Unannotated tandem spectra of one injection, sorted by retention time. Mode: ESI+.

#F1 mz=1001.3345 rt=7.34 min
966.2521 Th, 999; 371.1019 Th, 681; 372.1028 Th, 611; 355.0708 Th, 562; 373.1000 Th, 512; 356.0723 Th, 500; 357.0690 Th, 439; 431.0882 Th, 406; 446.1218 Th, 404; 430.0904 Th, 403; 447.1196 Th, 370; 429.0892 Th, 354; 445.1209 Th, 295; 432.0889 Th, 250

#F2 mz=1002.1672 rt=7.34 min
967.2479 Th, 999; 373.0995 Th, 667; 357.0681 Th, 553; 371.1013 Th, 505; 431.0869 Th, 493; 355.0703 Th, 451; 447.1175 Th, 448; 372.1021 Th, 409; 356.0711 Th, 335; 429.0883 Th, 268; 430.0895 Th, 265; 446.1204 Th, 235; 505.1066 Th, 229; 445.1195 Th, 221

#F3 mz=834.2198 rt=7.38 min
834.2148 Th, 999; 371.1010 Th, 767; 355.0700 Th, 613; 445.1196 Th, 505; 429.0880 Th, 383; 341.0182 Th, 221; 281.0512 Th, 191; 223.0637 Th, 102; 266.9990 Th, 80; 519.1370 Th, 79; 297.0825 Th, 73; 503.1060 Th, 58; 299.0619 Th, 50; 447.0978 Th, 47

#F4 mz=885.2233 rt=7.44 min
885.2295 Th, 999; 69.0467 Th, 128; 825.1867 Th, 16; 825.4742 Th, 16; 762.8812 Th, 16; 743.4531 Th, 14; 641.4445 Th, 10; 59.0635 Th, 9; 631.0172 Th, 8; 762.9436 Th, 6; 865.1332 Th, 6; 552.0771 Th, 5

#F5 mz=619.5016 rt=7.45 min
619.5050 Th, 999; 59.0626 Th, 91; 559.1381 Th, 29; 533.4501 Th, 29; 307.1621 Th, 22; 284.2599 Th, 14; 284.2742 Th, 14

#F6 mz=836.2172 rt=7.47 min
836.2167 Th, 999; 371.1013 Th, 229; 355.0700 Th, 203; 373.0994 Th, 176; 357.0679 Th, 155; 372.1023 Th, 121; 356.0707 Th, 108; 447.1173 Th, 106; 431.0867 Th, 78; 445.1187 Th, 78; 429.0885 Th, 65; 281.0509 Th, 55; 446.1197 Th, 50; 341.0174 Th, 41

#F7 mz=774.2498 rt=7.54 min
774.2517 Th, 999; 371.1014 Th, 339; 355.0704 Th, 294; 445.1214 Th, 157; 429.0900 Th, 134; 341.0202 Th, 97; 281.0510 Th, 82; 297.0840 Th, 59; 519.1323 Th, 58; 266.9981 Th, 43; 593.1581 Th, 32; 503.1027 Th, 29; 223.0643 Th, 20; 359.0310 Th, 18

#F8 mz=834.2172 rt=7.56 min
834.2169 Th, 999; 371.1016 Th, 240; 355.0703 Th, 228; 445.1205 Th, 92; 429.0877 Th, 85; 281.0517 Th, 57; 341.0184 Th, 44; 223.0641 Th, 29; 297.0825 Th, 26; 266.9986 Th, 25; 447.0956 Th, 14; 299.0626 Th, 13; 503.1094 Th, 8

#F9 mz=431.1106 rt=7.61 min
237.0829 Th, 999; 195.0361 Th, 601; 116.9681 Th, 179; 431.1100 Th, 88; 134.9803 Th, 33

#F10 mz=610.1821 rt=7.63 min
610.1832 Th, 999; 355.0703 Th, 593; 281.0509 Th, 116; 221.0839 Th, 107; 266.9990 Th, 98; 400.9851 Th, 68; 415.0378 Th, 45; 577.1260 Th, 27; 489.0551 Th, 26; 326.9655 Th, 23; 285.0099 Th, 21; 371.1015 Th, 20; 147.0656 Th, 19

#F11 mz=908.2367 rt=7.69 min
908.2349 Th, 999; 371.0999 Th, 270; 355.0695 Th, 235; 445.1198 Th, 180; 429.0863 Th, 140; 341.0178 Th, 69; 281.0508 Th, 53; 519.1381 Th, 38; 503.1085 Th, 31; 297.0821 Th, 22; 299.0624 Th, 17; 266.9992 Th, 16; 223.0634 Th, 14; 359.0297 Th, 12

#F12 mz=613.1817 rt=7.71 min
613.1843 Th, 999; 358.0700 Th, 176; 357.0690 Th, 146; 356.0712 Th, 100; 355.0703 Th, 79; 221.0834 Th, 35; 282.0497 Th, 33; 402.9869 Th, 27; 580.1363 Th, 26; 222.0873 Th, 25; 268.9982 Th, 25; 580.1049 Th, 24; 223.0852 Th, 22; 450.9832 Th, 21

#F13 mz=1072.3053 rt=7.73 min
1072.3038 Th, 999; 371.1011 Th, 642; 445.1197 Th, 603; 1037.2684 Th, 592; 355.0699 Th, 543; 429.0883 Th, 504; 503.1076 Th, 364; 281.0516 Th, 215; 341.0185 Th, 196; 519.1389 Th, 177; 577.1264 Th, 127; 297.0828 Th, 83; 1021.2393 Th, 73; 415.0371 Th, 70

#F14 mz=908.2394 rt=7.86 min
908.2339 Th, 999; 371.1012 Th, 599; 355.0698 Th, 474; 445.1194 Th, 420; 429.0880 Th, 285; 341.0182 Th, 150; 281.0512 Th, 141; 519.1379 Th, 91; 297.0825 Th, 66; 503.1065 Th, 65; 223.0635 Th, 52; 266.9994 Th, 49; 299.0616 Th, 45; 359.0282 Th, 29

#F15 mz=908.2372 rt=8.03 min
908.2363 Th, 999; 371.1010 Th, 224; 355.0693 Th, 193; 445.1188 Th, 134; 429.0885 Th, 89; 341.0172 Th, 47; 281.0497 Th, 42; 297.0810 Th, 21; 519.1335 Th, 18; 223.0629 Th, 17; 266.9996 Th, 15; 299.0614 Th, 13; 521.1177 Th, 10; 359.0287 Th, 9

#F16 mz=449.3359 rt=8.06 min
449.3329 Th, 999; 59.0627 Th, 839; 431.8981 Th, 135; 195.0383 Th, 127; 388.9339 Th, 115; 344.9141 Th, 97; 328.9348 Th, 94; 255.0928 Th, 83; 388.9706 Th, 77; 255.1770 Th, 73; 284.9456 Th, 66; 284.9584 Th, 66; 197.0392 Th, 55; 408.3420 Th, 53

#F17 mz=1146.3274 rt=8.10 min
1146.3201 Th, 999; 1111.2853 Th, 521; 371.1009 Th, 465; 445.1192 Th, 435; 429.0879 Th, 418; 355.0694 Th, 397; 503.1064 Th, 238; 281.0513 Th, 149; 341.0181 Th, 144; 519.1379 Th, 130; 577.1251 Th, 68; 1095.2555 Th, 67; 221.0842 Th, 52; 297.0828 Th, 52

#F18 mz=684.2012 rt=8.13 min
684.2012 Th, 999; 429.0886 Th, 650; 341.0187 Th, 378; 355.0707 Th, 315; 221.0844 Th, 131; 281.0516 Th, 82; 359.0285 Th, 69; 400.9845 Th, 63; 266.9996 Th, 53; 207.0324 Th, 50; 295.1020 Th, 38; 489.0559 Th, 29; 147.0654 Th, 28; 475.0035 Th, 23

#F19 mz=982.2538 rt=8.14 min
982.2556 Th, 999; 371.1013 Th, 221; 355.0700 Th, 173; 445.1192 Th, 148; 429.0897 Th, 98; 341.0180 Th, 41; 281.0505 Th, 36; 519.1352 Th, 29; 503.1065 Th, 24; 297.0826 Th, 17; 266.9986 Th, 15; 223.0632 Th, 12; 299.0600 Th, 11; 359.0294 Th, 8

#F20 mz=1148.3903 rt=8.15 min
1113.2865 Th, 999; 371.1013 Th, 664; 355.0700 Th, 639; 429.0888 Th, 501; 445.1202 Th, 454; 372.1022 Th, 310; 356.0710 Th, 303; 431.0875 Th, 289; 373.0996 Th, 280; 430.0898 Th, 275; 357.0684 Th, 269; 447.1182 Th, 259; 446.1210 Th, 245; 281.0514 Th, 188

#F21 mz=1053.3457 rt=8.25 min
973.2693 Th, 999; 858.5173 Th, 938; 59.0642 Th, 616; 1036.2673 Th, 573; 993.2619 Th, 449; 993.4055 Th, 449; 975.1181 Th, 445; 737.2061 Th, 387; 993.2222 Th, 337; 991.3937 Th, 336; 887.1254 Th, 318; 522.5925 Th, 244; 1036.1538 Th, 229; 962.0961 Th, 221

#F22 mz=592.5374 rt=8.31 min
592.5375 Th, 999; 59.0628 Th, 224; 476.4105 Th, 53; 532.2256 Th, 42; 59.0776 Th, 33; 534.3522 Th, 28; 60.0649 Th, 24; 311.2782 Th, 21; 60.0683 Th, 20

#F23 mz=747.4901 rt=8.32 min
747.4907 Th, 999; 217.0190 Th, 778; 553.4627 Th, 753; 730.0942 Th, 63; 355.0762 Th, 29

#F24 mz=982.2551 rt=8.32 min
982.2562 Th, 999; 371.1026 Th, 463; 355.0710 Th, 349; 445.1213 Th, 329; 429.0899 Th, 211; 341.0189 Th, 104; 281.0521 Th, 91; 519.1397 Th, 79; 503.1077 Th, 50; 297.0828 Th, 47; 266.9999 Th, 31; 299.0621 Th, 27; 223.0640 Th, 24; 359.0294 Th, 20

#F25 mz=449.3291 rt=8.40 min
449.3346 Th, 999; 59.0628 Th, 485; 366.9521 Th, 382; 318.9225 Th, 257; 195.0398 Th, 201; 329.0043 Th, 130; 253.0906 Th, 114; 236.9202 Th, 111; 284.9408 Th, 81; 58.8878 Th, 55

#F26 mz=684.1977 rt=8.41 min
684.2008 Th, 999; 429.0880 Th, 275; 355.0737 Th, 151; 341.0192 Th, 149; 281.0513 Th, 50; 221.0826 Th, 46; 359.0299 Th, 23; 625.9901 Th, 20; 324.9905 Th, 20; 400.9827 Th, 18; 623.9927 Th, 14; 267.0005 Th, 14; 147.0643 Th, 13; 489.0624 Th, 12

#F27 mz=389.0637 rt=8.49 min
195.0361 Th, 999; 116.9684 Th, 313; 371.0567 Th, 222; 389.0614 Th, 82; 134.9782 Th, 44

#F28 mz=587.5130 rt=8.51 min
587.5137 Th, 999; 59.0629 Th, 328; 552.5019 Th, 213; 195.0313 Th, 129; 529.2628 Th, 52; 393.3069 Th, 45; 393.3293 Th, 45; 217.0162 Th, 22; 527.2711 Th, 17

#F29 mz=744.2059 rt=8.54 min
744.2026 Th, 999; 429.0899 Th, 101; 503.1088 Th, 101; 281.0524 Th, 98; 341.0162 Th, 82; 355.0700 Th, 68; 415.0417 Th, 65; 299.0648 Th, 33; 221.0831 Th, 29; 708.5163 Th, 21; 326.9729 Th, 20; 727.1308 Th, 16; 400.9907 Th, 16; 207.0330 Th, 15

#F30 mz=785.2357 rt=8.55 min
785.2339 Th, 999; 59.0630 Th, 207; 602.8298 Th, 176; 749.5989 Th, 87; 680.9827 Th, 83; 708.5182 Th, 64; 704.8265 Th, 63; 662.8562 Th, 41; 768.4506 Th, 22; 560.8402 Th, 19

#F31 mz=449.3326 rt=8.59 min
449.3340 Th, 999; 59.0621 Th, 648; 388.9400 Th, 164; 195.0344 Th, 163; 116.9663 Th, 129; 366.9435 Th, 127; 287.0837 Th, 113; 366.9772 Th, 106; 404.9426 Th, 100; 361.0280 Th, 63; 344.9841 Th, 62; 356.0508 Th, 31

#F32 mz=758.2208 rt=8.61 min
758.2194 Th, 999; 281.0515 Th, 230; 503.1069 Th, 227; 429.0885 Th, 156; 341.0178 Th, 117; 415.0367 Th, 100; 355.0703 Th, 97; 221.0843 Th, 55; 299.0623 Th, 48; 147.0656 Th, 21; 326.9661 Th, 20; 359.0282 Th, 19; 295.1027 Th, 17; 207.0325 Th, 15

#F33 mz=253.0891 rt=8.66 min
195.0366 Th, 999; 116.9686 Th, 738; 59.0631 Th, 393; 253.0894 Th, 112; 88.9373 Th, 42; 152.9913 Th, 42; 134.9795 Th, 39; 114.9515 Th, 34

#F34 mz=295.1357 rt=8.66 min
237.0835 Th, 999; 195.0363 Th, 820; 116.9681 Th, 553; 134.9783 Th, 68; 295.1362 Th, 43; 152.9892 Th, 35

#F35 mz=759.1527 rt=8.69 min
504.1097 Th, 999; 281.0524 Th, 946; 430.0907 Th, 644; 282.0528 Th, 610; 503.1083 Th, 550; 429.0894 Th, 492; 341.0192 Th, 450; 355.0708 Th, 386; 416.0376 Th, 368; 342.0197 Th, 362; 356.0719 Th, 356; 415.0373 Th, 329; 221.0850 Th, 276; 299.0628 Th, 220

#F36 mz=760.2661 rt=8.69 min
505.1073 Th, 999; 281.0519 Th, 903; 431.0880 Th, 600; 283.0496 Th, 527; 282.0525 Th, 401; 503.1080 Th, 399; 429.0893 Th, 390; 341.0191 Th, 370; 504.1097 Th, 366; 343.0167 Th, 348; 417.0352 Th, 344; 355.0712 Th, 319; 357.0690 Th, 297; 430.0902 Th, 288

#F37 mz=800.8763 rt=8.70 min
59.0631 Th, 999; 412.0595 Th, 41

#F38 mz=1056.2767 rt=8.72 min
1056.2745 Th, 999; 371.1018 Th, 271; 355.0704 Th, 190; 445.1203 Th, 183; 429.0887 Th, 125; 341.0180 Th, 52; 281.0511 Th, 45; 519.1390 Th, 38; 503.1042 Th, 30; 297.0821 Th, 18; 266.9991 Th, 14; 223.0639 Th, 11; 359.0287 Th, 10; 299.0617 Th, 10

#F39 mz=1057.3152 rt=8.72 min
371.1016 Th, 999; 355.0711 Th, 769; 445.1201 Th, 614; 372.1025 Th, 603; 446.1210 Th, 491; 356.0719 Th, 429; 429.0887 Th, 428; 430.0897 Th, 319; 341.0177 Th, 213; 281.0514 Th, 180; 520.1396 Th, 114; 519.1396 Th, 111; 342.0198 Th, 106; 504.1093 Th, 87

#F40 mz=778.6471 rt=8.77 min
743.6202 Th, 999; 778.6575 Th, 900; 761.6315 Th, 275; 473.3295 Th, 171; 491.3399 Th, 170; 221.0474 Th, 133; 237.0423 Th, 92; 725.6113 Th, 77; 731.5857 Th, 44; 461.2896 Th, 41; 489.3282 Th, 31

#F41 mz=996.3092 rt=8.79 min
996.3083 Th, 999; 371.1019 Th, 214; 355.0696 Th, 149; 445.1215 Th, 147; 429.0879 Th, 94; 341.0189 Th, 39; 281.0513 Th, 36; 519.1389 Th, 28; 503.1096 Th, 21; 267.0000 Th, 13; 297.0852 Th, 11; 593.1578 Th, 11; 993.0825 Th, 10; 415.0400 Th, 9

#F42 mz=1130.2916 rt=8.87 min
1130.2944 Th, 999; 371.1019 Th, 145; 355.0701 Th, 108; 445.1198 Th, 99; 429.0894 Th, 68; 341.0184 Th, 28; 519.1399 Th, 24; 281.0502 Th, 20; 503.1075 Th, 17; 266.9997 Th, 8; 359.0326 Th, 8; 593.1536 Th, 7; 297.0876 Th, 6; 415.0350 Th, 6

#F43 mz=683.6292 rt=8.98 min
579.5338 Th, 999; 666.4558 Th, 648; 665.6614 Th, 603; 623.3145 Th, 522; 578.5221 Th, 512; 553.3255 Th, 262; 409.3376 Th, 240; 383.3096 Th, 218; 410.3351 Th, 212; 585.5392 Th, 186; 545.2807 Th, 179; 384.3145 Th, 150; 59.0644 Th, 147; 412.3568 Th, 142

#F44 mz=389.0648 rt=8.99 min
195.0355 Th, 999; 116.9678 Th, 287; 371.0529 Th, 214; 389.0653 Th, 85; 134.9781 Th, 44

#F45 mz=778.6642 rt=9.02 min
743.6203 Th, 999; 778.6591 Th, 843; 761.6290 Th, 266; 473.3288 Th, 192; 491.3402 Th, 176; 221.0479 Th, 160; 237.0428 Th, 92; 725.6125 Th, 51; 760.6463 Th, 42; 731.5809 Th, 42; 461.2915 Th, 39; 489.3284 Th, 33; 507.3360 Th, 33; 479.3018 Th, 31

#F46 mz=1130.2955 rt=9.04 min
1130.2898 Th, 999; 371.1010 Th, 215; 445.1196 Th, 150; 355.0695 Th, 148; 429.0879 Th, 102; 341.0168 Th, 39; 281.0507 Th, 32; 519.1376 Th, 31; 503.1058 Th, 25; 266.9978 Th, 16; 297.0821 Th, 11; 299.0605 Th, 8; 415.0362 Th, 8; 223.0633 Th, 7

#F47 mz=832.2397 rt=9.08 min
832.2367 Th, 999; 355.0696 Th, 703; 281.0514 Th, 308; 429.0887 Th, 239; 503.1069 Th, 237; 221.0845 Th, 203; 415.0365 Th, 161; 341.0182 Th, 141; 577.1259 Th, 125; 299.0616 Th, 79; 815.2123 Th, 71; 266.9992 Th, 63; 295.1032 Th, 58; 400.9840 Th, 51

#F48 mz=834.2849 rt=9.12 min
355.0703 Th, 999; 357.0685 Th, 779; 356.0712 Th, 564; 281.0512 Th, 370; 221.0844 Th, 260; 505.1060 Th, 220; 283.0492 Th, 185; 431.0867 Th, 181; 429.0886 Th, 155; 282.0517 Th, 155; 579.1234 Th, 140; 341.0186 Th, 130; 417.0349 Th, 128; 503.1071 Th, 117

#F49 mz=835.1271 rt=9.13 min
356.0717 Th, 999; 357.0687 Th, 997; 355.0703 Th, 947; 358.0688 Th, 551; 281.0515 Th, 358; 282.0518 Th, 289; 221.0841 Th, 288; 283.0491 Th, 243; 506.1070 Th, 182; 505.1060 Th, 171; 431.0872 Th, 163; 222.0855 Th, 159; 430.0894 Th, 158; 818.2124 Th, 154

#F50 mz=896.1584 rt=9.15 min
879.1311 Th, 999; 879.1756 Th, 84; 860.7119 Th, 54; 830.6683 Th, 45

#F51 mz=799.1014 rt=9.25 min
411.0464 Th, 999; 217.0178 Th, 526; 605.0744 Th, 350; 799.1015 Th, 191; 587.0656 Th, 39

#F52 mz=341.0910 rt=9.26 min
341.0943 Th, 999; 259.0664 Th, 587; 280.9731 Th, 253; 170.8300 Th, 241; 280.9242 Th, 162; 238.8708 Th, 155; 229.0460 Th, 114; 215.0313 Th, 92; 272.9370 Th, 83; 251.0484 Th, 80; 158.9915 Th, 79; 296.9516 Th, 65; 91.0556 Th, 60; 130.9655 Th, 58

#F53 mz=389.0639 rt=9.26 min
195.0362 Th, 999; 116.9686 Th, 292; 371.0543 Th, 224; 389.0653 Th, 96; 134.9773 Th, 43

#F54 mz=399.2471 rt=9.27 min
338.9565 Th, 999; 399.2529 Th, 385; 256.9673 Th, 284; 199.0766 Th, 166; 340.9366 Th, 152; 299.1674 Th, 143; 278.9244 Th, 138; 217.0170 Th, 122; 274.9693 Th, 98; 298.9358 Th, 82; 297.8923 Th, 81; 381.3107 Th, 46; 317.0165 Th, 42; 284.9625 Th, 40

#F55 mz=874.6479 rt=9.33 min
680.6205 Th, 999; 874.6483 Th, 810; 217.0180 Th, 489

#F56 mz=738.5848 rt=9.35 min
738.5815 Th, 999; 680.6205 Th, 472; 703.5760 Th, 135; 678.4889 Th, 54; 721.5912 Th, 52; 580.5420 Th, 44; 80.9475 Th, 43; 679.6313 Th, 41; 181.0055 Th, 38; 433.2812 Th, 38; 579.5342 Th, 37; 721.5632 Th, 35

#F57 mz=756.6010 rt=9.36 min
756.6027 Th, 999; 696.5853 Th, 383; 337.2408 Th, 131; 355.2508 Th, 57; 397.2945 Th, 16

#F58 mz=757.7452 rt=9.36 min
757.7364 Th, 999; 697.5927 Th, 934; 337.2376 Th, 375; 100.1123 Th, 267; 338.2464 Th, 127; 356.2509 Th, 93; 416.3110 Th, 75; 355.2545 Th, 61; 398.2924 Th, 55; 417.3104 Th, 45; 696.5898 Th, 44; 715.6355 Th, 39; 696.8325 Th, 29

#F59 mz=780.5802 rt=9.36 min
780.5756 Th, 999; 640.6241 Th, 570; 745.6295 Th, 427; 727.6461 Th, 149; 475.3187 Th, 134; 509.3228 Th, 125; 239.0426 Th, 114; 763.6302 Th, 114; 493.3394 Th, 109; 720.5490 Th, 66; 640.6702 Th, 62; 222.0516 Th, 55; 762.5676 Th, 51; 733.5990 Th, 50

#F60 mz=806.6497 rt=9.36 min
702.6033 Th, 999; 806.6422 Th, 324; 343.2573 Th, 156; 422.3278 Th, 108; 743.4430 Th, 56; 680.6011 Th, 33

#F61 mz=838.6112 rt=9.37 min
778.5856 Th, 999; 838.6219 Th, 613; 773.5339 Th, 128; 419.2471 Th, 121; 761.4915 Th, 85; 791.5607 Th, 72; 626.9914 Th, 55; 498.3145 Th, 48; 761.5325 Th, 39; 680.6262 Th, 38; 521.2582 Th, 33

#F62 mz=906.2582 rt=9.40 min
906.2572 Th, 999; 429.0890 Th, 439; 355.0706 Th, 315; 341.0185 Th, 121; 281.0516 Th, 104; 221.0845 Th, 93; 503.1071 Th, 57; 889.2326 Th, 45; 295.1033 Th, 42; 415.0374 Th, 40; 359.0282 Th, 24; 651.1440 Th, 23; 207.0321 Th, 23; 299.0619 Th, 22

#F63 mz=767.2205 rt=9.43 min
355.0703 Th, 999; 371.1046 Th, 879; 767.2303 Th, 552; 281.0513 Th, 406; 445.1214 Th, 377; 297.0844 Th, 319; 429.0886 Th, 297; 223.0612 Th, 250; 341.0185 Th, 239; 267.0015 Th, 151; 503.1124 Th, 75; 207.0315 Th, 67; 503.0946 Th, 64; 299.0688 Th, 58

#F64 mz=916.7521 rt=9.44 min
839.4807 Th, 999; 916.7413 Th, 761; 851.5090 Th, 701; 821.4789 Th, 695; 445.1153 Th, 465; 912.2208 Th, 430; 569.1929 Th, 372; 881.7520 Th, 344; 334.9183 Th, 342; 833.5245 Th, 308; 371.1039 Th, 296; 881.5526 Th, 264; 722.5116 Th, 251; 912.1762 Th, 228

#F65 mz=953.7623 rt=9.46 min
953.7615 Th, 999; 355.0708 Th, 630; 371.1005 Th, 467; 445.1262 Th, 291; 59.0629 Th, 233; 846.5259 Th, 211; 341.0178 Th, 195; 429.0939 Th, 159; 864.5793 Th, 149; 281.0555 Th, 142; 356.0725 Th, 131; 372.1080 Th, 101; 297.0818 Th, 98; 430.0876 Th, 96

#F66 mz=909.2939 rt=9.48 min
431.0876 Th, 999; 430.0897 Th, 973; 355.0700 Th, 731; 429.0885 Th, 729; 356.0706 Th, 686; 357.0688 Th, 671; 432.0876 Th, 662; 358.0691 Th, 312; 221.0845 Th, 306; 281.0507 Th, 287; 341.0180 Th, 271; 892.2338 Th, 244; 342.0194 Th, 239; 343.0166 Th, 236

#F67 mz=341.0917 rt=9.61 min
341.0942 Th, 999; 259.0643 Th, 499; 152.0637 Th, 260; 298.9479 Th, 204; 165.0666 Th, 97; 280.9349 Th, 85; 229.0384 Th, 76; 290.9640 Th, 57; 98.9884 Th, 50; 220.9552 Th, 50; 98.9778 Th, 33; 59.0628 Th, 26

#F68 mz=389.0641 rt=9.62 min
195.0359 Th, 999; 116.9681 Th, 321; 371.0541 Th, 233; 389.0630 Th, 109; 134.9779 Th, 64; 152.9889 Th, 31

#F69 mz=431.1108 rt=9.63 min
237.0832 Th, 999; 195.0361 Th, 692; 116.9679 Th, 206

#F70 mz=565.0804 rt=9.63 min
371.0559 Th, 999; 195.0374 Th, 248; 329.0096 Th, 146; 565.0840 Th, 81; 310.9983 Th, 51; 353.0553 Th, 38

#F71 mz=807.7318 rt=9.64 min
355.0700 Th, 999; 371.1034 Th, 788; 356.0706 Th, 725; 772.6507 Th, 696; 744.4581 Th, 683; 373.0969 Th, 677; 283.0457 Th, 646; 357.0701 Th, 615; 789.5803 Th, 586; 359.0708 Th, 475; 372.1043 Th, 467; 281.0490 Th, 448; 448.1096 Th, 442; 374.0962 Th, 436

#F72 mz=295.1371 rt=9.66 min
237.0829 Th, 999; 195.0354 Th, 894; 116.9681 Th, 524; 134.9781 Th, 66; 295.1356 Th, 34

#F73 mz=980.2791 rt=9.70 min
980.2737 Th, 999; 429.0882 Th, 395; 503.1071 Th, 382; 355.0702 Th, 286; 281.0518 Th, 221; 221.0849 Th, 129; 341.0185 Th, 128; 963.2498 Th, 104; 415.0369 Th, 96; 295.1039 Th, 74; 299.0622 Th, 67; 369.1221 Th, 52; 977.1212 Th, 40; 207.0327 Th, 32

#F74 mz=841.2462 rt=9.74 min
841.2444 Th, 999; 355.0690 Th, 899; 371.1012 Th, 832; 281.0504 Th, 364; 445.1196 Th, 359; 429.0872 Th, 349; 341.0178 Th, 237; 223.0636 Th, 163; 297.0822 Th, 154; 267.0004 Th, 104; 503.1040 Th, 100; 628.9920 Th, 70; 299.0606 Th, 65; 207.0326 Th, 62

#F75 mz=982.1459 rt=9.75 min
429.0885 Th, 999; 505.1049 Th, 799; 355.0701 Th, 784; 431.0872 Th, 782; 281.0513 Th, 717; 503.1066 Th, 692; 430.0896 Th, 615; 504.1079 Th, 522; 357.0681 Th, 429; 221.0844 Th, 399; 356.0709 Th, 393; 965.2482 Th, 379; 341.0180 Th, 342; 282.0520 Th, 281

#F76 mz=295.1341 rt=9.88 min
237.0837 Th, 999; 195.0367 Th, 879; 116.9684 Th, 548; 134.9794 Th, 62; 295.1373 Th, 39; 152.9899 Th, 31

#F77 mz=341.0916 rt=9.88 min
341.0938 Th, 999; 259.0664 Th, 652; 220.9402 Th, 427; 280.9237 Th, 152; 280.9428 Th, 147; 212.8830 Th, 132; 290.9505 Th, 119; 238.8670 Th, 112; 165.0675 Th, 97; 152.0591 Th, 86; 154.8509 Th, 68; 215.0309 Th, 66; 322.9016 Th, 49; 167.0845 Th, 47

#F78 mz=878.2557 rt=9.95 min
878.2557 Th, 999; 355.0702 Th, 733; 371.1007 Th, 638; 429.0884 Th, 326; 445.1196 Th, 310; 281.0519 Th, 285; 341.0172 Th, 231; 297.0830 Th, 113; 223.0637 Th, 105; 266.9989 Th, 101; 503.1099 Th, 95; 519.1354 Th, 64; 299.0594 Th, 53; 207.0335 Th, 47

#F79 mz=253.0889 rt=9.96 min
195.0360 Th, 999; 116.9683 Th, 772; 59.0632 Th, 409; 253.0883 Th, 170; 134.9776 Th, 63; 88.9377 Th, 37; 114.9519 Th, 31

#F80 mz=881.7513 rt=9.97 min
881.7525 Th, 999; 371.1031 Th, 249; 373.0985 Th, 199; 357.0714 Th, 193; 355.0733 Th, 179; 608.5750 Th, 175; 821.4126 Th, 160; 267.0060 Th, 148; 356.0750 Th, 142; 580.5298 Th, 139; 299.0769 Th, 138; 282.0547 Th, 133; 372.1004 Th, 131; 607.5635 Th, 126

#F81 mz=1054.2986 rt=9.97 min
1054.2913 Th, 999; 355.0695 Th, 351; 429.0884 Th, 279; 503.1067 Th, 277; 281.0513 Th, 181; 1037.2684 Th, 144; 221.0847 Th, 126; 577.1254 Th, 108; 341.0180 Th, 83; 415.0370 Th, 76; 295.1035 Th, 73; 369.1219 Th, 53; 299.0623 Th, 50; 1050.8990 Th, 45

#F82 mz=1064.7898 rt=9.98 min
1064.7937 Th, 999; 371.0966 Th, 482; 355.0667 Th, 338; 1060.2673 Th, 298; 429.0908 Th, 288; 1004.5144 Th, 271; 445.1282 Th, 203; 372.1040 Th, 121; 297.0873 Th, 102; 281.0495 Th, 86; 359.0257 Th, 82; 221.0810 Th, 74; 504.1083 Th, 74; 503.1138 Th, 62

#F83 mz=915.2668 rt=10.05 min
915.2645 Th, 999; 355.0705 Th, 902; 371.1013 Th, 789; 429.0885 Th, 436; 445.1196 Th, 412; 281.0509 Th, 276; 341.0178 Th, 259; 266.9984 Th, 119; 297.0823 Th, 113; 503.1053 Th, 107; 223.0635 Th, 102; 519.1392 Th, 56; 299.0622 Th, 50; 359.0281 Th, 43

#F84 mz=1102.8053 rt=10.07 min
1102.7992 Th, 999; 371.1003 Th, 254; 355.0703 Th, 229; 445.1201 Th, 136; 429.0877 Th, 110; 372.1011 Th, 98; 356.0696 Th, 78; 281.0506 Th, 72; 341.0178 Th, 65; 446.1178 Th, 57; 430.0909 Th, 51; 373.0975 Th, 46; 357.0668 Th, 43; 431.0849 Th, 32

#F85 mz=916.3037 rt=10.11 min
355.0700 Th, 999; 371.1007 Th, 819; 429.0881 Th, 429; 445.1194 Th, 386; 281.0514 Th, 365; 356.0701 Th, 315; 341.0174 Th, 284; 372.1006 Th, 263; 430.0902 Th, 165; 446.1194 Th, 160; 266.9991 Th, 153; 357.0673 Th, 142; 223.0644 Th, 139; 373.0991 Th, 134

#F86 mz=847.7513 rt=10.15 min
847.7526 Th, 999; 743.4612 Th, 222; 743.4307 Th, 66; 787.4534 Th, 59; 59.0630 Th, 58; 548.4727 Th, 49; 787.7406 Th, 36; 785.8840 Th, 36; 743.5085 Th, 35; 689.6893 Th, 33; 829.5251 Th, 24; 787.3703 Th, 24; 787.7921 Th, 12

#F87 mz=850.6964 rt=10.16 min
815.6608 Th, 999; 850.6990 Th, 793; 799.6268 Th, 536; 833.6743 Th, 383; 817.6382 Th, 294; 547.3448 Th, 168; 803.6199 Th, 108; 785.6097 Th, 102; 295.0655 Th, 91; 565.3538 Th, 85; 577.5347 Th, 50; 281.0515 Th, 49; 730.4389 Th, 40; 533.3301 Th, 38

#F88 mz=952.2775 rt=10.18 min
952.2731 Th, 999; 355.0700 Th, 737; 371.1012 Th, 667; 429.0883 Th, 367; 445.1192 Th, 353; 281.0506 Th, 215; 341.0178 Th, 205; 503.1067 Th, 105; 297.0823 Th, 86; 266.9988 Th, 80; 223.0636 Th, 70; 519.1383 Th, 53; 299.0615 Th, 40; 359.0280 Th, 33

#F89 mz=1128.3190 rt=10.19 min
1128.3115 Th, 999; 429.0885 Th, 283; 355.0702 Th, 249; 503.1077 Th, 145; 1111.2897 Th, 127; 281.0516 Th, 109; 221.0846 Th, 90; 341.0183 Th, 66; 295.1039 Th, 56; 577.1266 Th, 52; 369.1222 Th, 43; 415.0374 Th, 41; 651.1445 Th, 30; 1124.6803 Th, 28

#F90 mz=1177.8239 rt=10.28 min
1177.8177 Th, 999; 371.1021 Th, 191; 355.0691 Th, 167; 372.1037 Th, 101; 445.1171 Th, 89; 429.0869 Th, 82; 373.1003 Th, 79; 356.0712 Th, 76; 430.0904 Th, 55; 281.0515 Th, 49; 357.0669 Th, 46; 446.1183 Th, 44; 341.0175 Th, 44; 431.0861 Th, 37

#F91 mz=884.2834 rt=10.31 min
884.2848 Th, 999; 579.8216 Th, 249; 580.8297 Th, 237; 611.8785 Th, 153; 612.8856 Th, 129; 581.8342 Th, 95; 613.8895 Th, 52; 578.8145 Th, 24; 582.8312 Th, 14; 610.8822 Th, 10

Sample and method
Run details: run type: standard; material: lipid standards; method: positive ion mode
Title: Metabolomics Workbench ST000667 - GNPS - Diabetic Microvascular Plasma/Tissue Comparison
